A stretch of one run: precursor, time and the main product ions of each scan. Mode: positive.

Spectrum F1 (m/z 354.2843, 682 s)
103.0636 999
175.0609 793
337.2201 422

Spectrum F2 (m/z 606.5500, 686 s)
135.0608 107
137.0770 59
247.1980 202
248.1992 74
249.1965 77
265.2249 999
266.2264 413
267.2185 391
268.1940 147
321.2498 195
322.2498 84
495.2819 111
531.5306 135
532.5521 153
553.3568 59
571.3218 569
588.3631 166
589.3335 204

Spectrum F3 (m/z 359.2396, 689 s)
253.1734 37
271.0060 61
275.1010 33
277.0656 51
285.0941 81
287.1974 51
299.0678 85
301.1615 44
303.1509 206
313.1854 146
315.2180 47
317.2480 59
321.2354 71
323.1956 103
327.1494 75
331.2320 102
341.1825 999
342.1568 158

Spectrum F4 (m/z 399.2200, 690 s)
119.0237 999
119.9426 64
128.9881 73
133.0202 71
249.1476 48
261.0668 156
263.0855 97
279.0984 283
299.1275 147
329.1755 44
343.2051 39
353.2504 59
361.2679 31
363.1948 58
367.1413 43
371.1082 41
381.1837 338
382.1851 31

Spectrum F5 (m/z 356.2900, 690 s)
91.0573 171
267.9987 43
269.9776 75
285.0091 420
286.0091 999

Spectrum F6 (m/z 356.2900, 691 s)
103.0431 999
104.0612 473
105.0527 278
175.0401 467
176.0763 441
177.0736 474
266.9776 52
267.9457 148
338.2494 259
339.2195 743

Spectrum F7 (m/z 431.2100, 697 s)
119.0338 134
135.0132 61
279.0803 72
280.0895 75
281.0616 136
297.0948 182
318.9321 143
320.8846 250
343.0047 93
356.1807 84
357.1642 511
361.2287 68
368.3083 97
385.1743 220
395.2051 74
413.1780 999
414.1477 545
415.0393 70

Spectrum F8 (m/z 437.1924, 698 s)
210.1625 529
227.1696 165
228.1490 269
303.0735 35
325.0841 40
363.2234 244
367.1802 33
377.2213 41
381.1589 97
388.1866 33
391.2138 80
401.0923 115
402.2993 56
405.2523 46
409.2685 34
418.3681 129
419.2908 999
420.2849 332

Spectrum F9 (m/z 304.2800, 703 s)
106.0444 141
122.1016 72
138.0098 41
198.2057 30
248.0966 73
256.2551 70
257.2304 32
258.1575 48
268.1677 30
276.2502 32
285.1356 36
286.2325 999
287.1137 411

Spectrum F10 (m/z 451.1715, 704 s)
242.2035 100
283.2156 125
301.1619 130
317.1362 67
333.1505 60
357.1272 70
377.2271 135
381.3064 69
387.1492 69
391.2126 129
395.1863 333
405.2105 111
406.3524 72
407.1740 67
415.2096 124
432.2055 162
433.2311 999
434.2426 453

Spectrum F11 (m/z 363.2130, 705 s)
151.0724 40
179.0674 158
221.1506 999
235.1297 88
235.1663 73
249.1456 414
251.0465 394
263.1247 219
263.1609 53
265.1401 107
293.1352 240
305.2083 63
307.1089 308
317.2261 216
333.2033 82
335.2190 108
348.2079 63

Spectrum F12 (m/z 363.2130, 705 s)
177.0192 40
195.0679 123
221.1059 36
241.1247 69
249.0737 191
251.0395 44
257.1547 49
259.1425 100
263.0621 405
293.1165 593
303.2434 42
307.0933 999
317.2056 388
327.0403 52
333.1707 985
335.1919 147
345.1859 430
346.2106 38

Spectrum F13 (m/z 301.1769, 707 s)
203.1221 47
217.1319 33
227.0602 47
229.1540 32
231.1377 55
240.1535 43
241.0969 76
243.1080 43
245.0517 146
255.1214 218
257.1707 56
259.2088 74
265.1804 64
273.1488 148
282.1670 103
283.1031 999
284.0995 67

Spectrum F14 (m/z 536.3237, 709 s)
97.0646 31
115.0751 999
149.0444 165
167.0547 37
184.0721 46
189.0948 38
281.0503 190
299.0610 348
344.9753 71
359.0268 34
415.0354 116
460.9488 44
520.9166 332

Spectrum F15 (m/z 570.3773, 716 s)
184.0904 149
327.0926 64
385.2604 180
411.1631 78
423.0983 190
429.3182 223
439.1547 53
440.1633 55
459.1228 59
465.2509 54
483.2263 75
524.2714 90
526.2767 56
535.2572 150
540.4258 80
552.2655 701
553.3406 999
561.9747 54

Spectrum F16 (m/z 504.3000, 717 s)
90.0914 156
108.0439 201
111.0440 343
119.0846 135
121.0282 711
121.0643 128
129.0542 264
133.0855 436
135.0801 999
165.0909 190
173.0949 123
185.1160 145
193.1217 126
205.1585 153
249.1838 351
267.1373 473
409.1062 231
410.1090 226

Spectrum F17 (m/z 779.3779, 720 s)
209.0566 247
327.1678 124
365.2002 78
493.3063 77
592.7245 95
594.5848 220
611.3032 999
645.4296 65
719.4380 185
720.6254 65
723.4630 70
733.4163 98
735.4858 71
743.3749 64
744.3898 221
761.3315 494
762.4827 239
779.3892 448

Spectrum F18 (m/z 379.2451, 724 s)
237.0472 33
259.1221 131
279.1201 999
323.1775 77
349.1888 82
361.1935 348
362.1453 34

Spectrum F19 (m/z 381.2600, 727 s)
185.0399 281
261.1807 41
279.1151 107
280.1322 149
281.1616 62
291.1363 44
307.2245 80
321.1635 129
325.1430 137
335.2072 211
337.2133 51
345.1890 139
346.2903 67
349.2707 83
353.1925 85
362.2672 47
363.2046 999
364.1834 257

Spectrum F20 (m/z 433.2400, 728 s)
98.9841 45
119.0853 999
165.0655 106
177.0907 58
253.1331 128
283.1434 57
299.1384 82

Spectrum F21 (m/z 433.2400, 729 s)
119.0244 999
208.9874 63
223.0305 54
253.0737 560
265.1862 60
266.1148 82
283.0772 645
299.0730 210
315.1106 44
320.8770 172
322.8424 104
363.1996 70
377.1327 95
387.2937 49
397.1828 73
398.2975 103
415.2238 372
416.1882 939

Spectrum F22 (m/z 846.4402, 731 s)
236.0108 48
493.2141 38
521.5261 40
562.3203 60
564.3804 68
605.5824 84
660.6946 58
661.6136 999
731.5927 95
759.5699 41
762.0453 37
783.6220 44
791.3952 40
793.3900 52
802.4913 38
811.3956 200
828.2177 260
829.3054 251

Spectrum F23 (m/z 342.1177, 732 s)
97.0273 429
98.0306 522
116.0139 476
133.0320 999
150.0255 181
151.0587 373
178.0347 135
235.0964 186
236.1012 121
248.0691 109
265.1010 363
266.0804 210
281.1682 79
285.1408 98
296.1396 104
323.2079 366
324.1623 623
325.1487 122

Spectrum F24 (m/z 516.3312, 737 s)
344.2014 52
373.1965 153
375.2813 151
415.3099 39
439.2899 46
455.2751 36
460.2592 49
470.3282 54
480.3141 33
481.3387 117
486.8321 227
498.2690 280
499.3247 999
507.5405 82
508.4103 63

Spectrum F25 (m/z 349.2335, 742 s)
249.1359 691
261.1041 31
279.1253 999
279.7382 45
319.2034 60
321.2298 63
331.2038 187

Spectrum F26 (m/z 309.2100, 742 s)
115.0600 64
193.1543 39
221.1003 539
253.1525 999
263.1889 88
277.1576 512
291.1791 98

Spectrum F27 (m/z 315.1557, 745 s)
133.0313 47
165.0326 49
187.0750 50
215.0764 38
241.1799 37
245.0862 36
255.1430 65
257.1877 37
259.0853 913
269.1701 228
271.1898 68
273.2019 75
279.1336 96
287.1627 193
296.2069 53
297.1610 999
298.1587 54

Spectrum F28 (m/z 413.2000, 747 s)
119.0330 58
132.9894 157
279.1007 999
395.1640 213

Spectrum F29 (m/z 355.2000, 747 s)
179.0674 40
215.0440 77
221.1507 433
249.1457 477
285.0093 55
285.1228 74
291.2289 46
319.2236 999
355.2003 194

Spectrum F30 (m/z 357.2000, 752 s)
179.0672 40
217.0408 76
221.1505 465
249.1454 488
287.1191 61
291.2287 44
319.2232 999
321.2289 59
357.1972 181

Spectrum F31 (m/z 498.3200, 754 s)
102.0739 73
228.0594 97
272.0692 71
273.0612 103
357.2824 132
363.1882 86
364.1277 104
378.1976 63
412.9875 66
421.1283 999
422.1571 671
435.2413 100
442.3277 136
452.2923 157
462.3885 108
463.2785 92
480.1986 464
481.2626 485

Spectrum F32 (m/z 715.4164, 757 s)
93.9510 66
134.0668 73
135.0802 150
150.9052 64
184.0741 167
221.1503 999
249.1458 638
269.1754 72
285.1467 91
319.2237 436
325.0627 68
327.7433 65
354.3969 68
384.1922 77
401.9105 71
449.0344 65
544.0092 75
625.0527 65

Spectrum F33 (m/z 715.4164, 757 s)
221.1101 164
249.0966 131
319.1959 999
656.4948 40
669.3260 35
680.3355 118
697.3245 187
698.3554 576

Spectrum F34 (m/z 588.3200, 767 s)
107.0489 59
133.0645 114
134.0679 61
135.0801 999
136.0835 547
137.0864 72
173.0957 95
174.0992 71
285.1477 107
286.1512 177
287.1540 93
325.1791 73
326.1824 140
327.1854 119
571.2952 55

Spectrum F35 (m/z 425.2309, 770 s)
91.0594 32
119.0541 999
133.0200 132
141.0217 77
151.0207 52
161.0741 105
171.0658 42
187.0672 83
215.0357 246
233.0674 69
275.1121 217
291.1255 222
332.1124 31
365.1190 33
407.2334 34
408.3020 69

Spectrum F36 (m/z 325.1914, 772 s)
135.0478 642
173.0602 90
269.0981 999
283.1899 30
293.1279 44
307.1720 264

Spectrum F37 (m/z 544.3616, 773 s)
184.0586 38
243.0656 32
285.1590 33
403.2167 150
471.3193 57
484.4195 36
488.3223 34
495.3306 33
496.2935 452
498.4006 41
501.3168 56
508.3081 47
509.3061 80
513.3269 42
514.3357 835
526.3006 999
527.2980 524
535.6865 87

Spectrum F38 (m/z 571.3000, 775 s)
107.0489 67
133.0645 91
134.0679 47
135.0801 999
136.0835 559
137.0866 77
173.0958 97
174.0991 76
259.1683 37
285.1477 93
286.1515 149
287.1546 95
325.1791 68
326.1827 144
327.1856 112

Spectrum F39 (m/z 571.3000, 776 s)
135.0167 570
136.0018 321
173.0184 90
174.0366 74
265.0655 174
266.0909 239
267.0823 140
284.0972 121
285.1064 653
286.1048 896
287.1063 532
325.1440 518
326.1424 955
327.1508 999
328.1490 467
329.1624 316
459.2607 145
553.3015 103

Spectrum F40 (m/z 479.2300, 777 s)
225.1035 56
227.0770 178
228.0662 200
379.1675 46
405.1753 128
409.2048 102
419.2788 54
423.1952 168
433.2937 94
441.2479 42
443.2471 114
444.2768 41
451.1990 55
461.1954 999
462.1884 780
462.9973 79
470.5160 200
479.2328 164

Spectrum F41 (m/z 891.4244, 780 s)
631.5726 224
661.0229 204
706.8869 498
755.5967 538
760.6354 186
762.7095 285
806.6093 211
820.5258 208
828.6212 183
831.4969 322
835.5211 293
845.4583 311
847.5475 467
856.4180 816
859.8632 169
863.6091 236
873.5229 966
874.5020 999

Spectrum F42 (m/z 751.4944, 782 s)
103.0388 701
117.0903 66
121.0647 201
131.0701 128
133.0855 999
147.0801 135
165.0903 213
175.0967 89
177.1117 223
184.0725 124
191.1068 80
209.1176 77
233.1891 313
247.2046 95
259.2047 85
277.2156 575
387.2891 135
388.2912 200

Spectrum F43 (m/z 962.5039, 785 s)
209.1465 56
493.2694 765
777.4472 999
944.6688 39
945.4870 271

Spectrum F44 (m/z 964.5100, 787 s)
209.0775 54
210.0910 31
493.2563 225
494.2661 433
495.2282 350
777.6359 82
778.5365 305
779.5005 999
929.5198 106
946.4962 188
947.5795 475

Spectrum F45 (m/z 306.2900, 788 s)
122.0389 169
123.0441 68
256.2647 86
257.2493 999
258.2317 63
287.2632 379

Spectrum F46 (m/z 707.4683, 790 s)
184.0113 157
185.0298 31
647.4354 968
677.3306 36
689.4530 69
690.4305 999
691.0469 41

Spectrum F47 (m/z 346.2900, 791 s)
87.0585 999
104.0446 35
164.0655 363
225.1899 56
260.2188 394
313.2007 50
328.2037 71

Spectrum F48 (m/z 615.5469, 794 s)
256.2211 121
286.2496 211
296.2566 61
304.2680 186
311.2628 91
312.2629 585
313.2444 87
330.2798 165
356.2808 138
433.3487 326
434.3073 60
479.2431 999
480.2738 116
555.4363 116
571.5502 88
585.1287 98
597.2648 160
598.3287 579

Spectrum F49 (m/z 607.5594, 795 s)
266.1950 59
352.2499 46
353.2124 77
365.2526 43
407.1489 57
499.1846 60
509.4133 41
513.2409 44
527.3934 47
547.4323 58
551.3398 352
561.2877 108
571.3521 66
572.3944 187
577.4468 160
589.3243 412
590.3586 999
591.3516 67

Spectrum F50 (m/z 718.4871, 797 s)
183.9955 999
418.2682 35
509.9044 32
577.5377 680
609.8792 53
658.5266 37
665.1515 34
672.4134 31
674.0532 107
682.5807 36
683.4967 68
700.4214 162
701.4563 513
710.0226 102

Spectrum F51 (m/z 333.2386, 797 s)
127.0220 48
151.1585 49
227.0371 37
233.1489 561
249.1675 86
251.1461 46
259.1296 50
263.1563 380
273.1941 43
277.1447 142
287.1999 133
291.2336 64
297.1982 95
303.2119 183
305.1979 91
314.3044 113
315.2115 999
316.1707 104

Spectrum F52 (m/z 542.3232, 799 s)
184.0638 999
524.3367 962
525.3218 101

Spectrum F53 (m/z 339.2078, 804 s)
239.0898 129
269.1078 71
277.1414 79
279.1285 52
283.1230 999
295.1594 192
303.2041 86
321.1979 222

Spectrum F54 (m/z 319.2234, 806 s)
221.1259 172
249.1364 999
263.1291 60
291.2016 109
301.1750 188

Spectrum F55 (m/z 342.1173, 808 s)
98.0265 97
133.0276 999
150.0178 35
151.0095 333
177.9903 153
193.0475 55
235.0568 66
248.0544 91
265.1424 45
266.0620 270
271.0844 36
281.1269 37
285.1207 143
286.0865 60
296.1379 34
323.1832 181
324.1266 447
325.1309 49

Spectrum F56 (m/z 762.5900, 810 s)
184.0214 999
185.0141 298
186.0032 116
378.2286 33
577.5234 608
621.5518 40
719.4639 31
727.4488 30
744.4133 69
745.5013 153

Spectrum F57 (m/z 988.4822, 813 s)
235.0747 37
493.2787 532
519.1821 366
737.3181 89
803.4786 332
926.6253 50
927.7248 159
928.6107 961
970.5153 114
971.5820 999

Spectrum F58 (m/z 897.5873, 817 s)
117.0911 46
121.0644 125
131.0701 160
133.0856 999
147.0800 125
149.0959 69
163.1110 66
165.0907 124
175.0962 128
177.1117 202
191.1062 75
193.1225 41
209.1173 39
211.1330 37
247.2050 409
273.2209 95
289.2516 51
291.2310 629

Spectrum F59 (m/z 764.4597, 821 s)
156.9574 236
184.0059 35
229.0513 44
271.0051 503
385.1521 116
403.1984 34
499.1152 59
623.5002 98
687.3510 47
704.4875 164
728.7911 103
729.4359 999
746.4152 39
747.4871 339

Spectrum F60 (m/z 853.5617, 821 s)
114.0548 64
117.0907 57
121.0646 318
131.0699 113
133.0857 999
135.0801 79
147.0801 271
149.0957 145
163.1115 148
165.0908 179
175.0962 43
177.1115 123
191.1069 37
193.1221 65
247.2051 871
273.2213 68
289.2525 45
291.2312 614

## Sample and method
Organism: Homo sapiens
Acquired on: LTQ Orbitrap Velos
Preparation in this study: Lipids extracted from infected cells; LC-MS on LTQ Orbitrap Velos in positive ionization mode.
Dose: MOI 5
Treatment: icSARS-CoV infection
Material: cells
Method: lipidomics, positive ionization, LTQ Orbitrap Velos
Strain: 2B4
Time: 12 h post-infection
Dataset: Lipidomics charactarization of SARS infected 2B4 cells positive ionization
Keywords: proteomics
MassIVE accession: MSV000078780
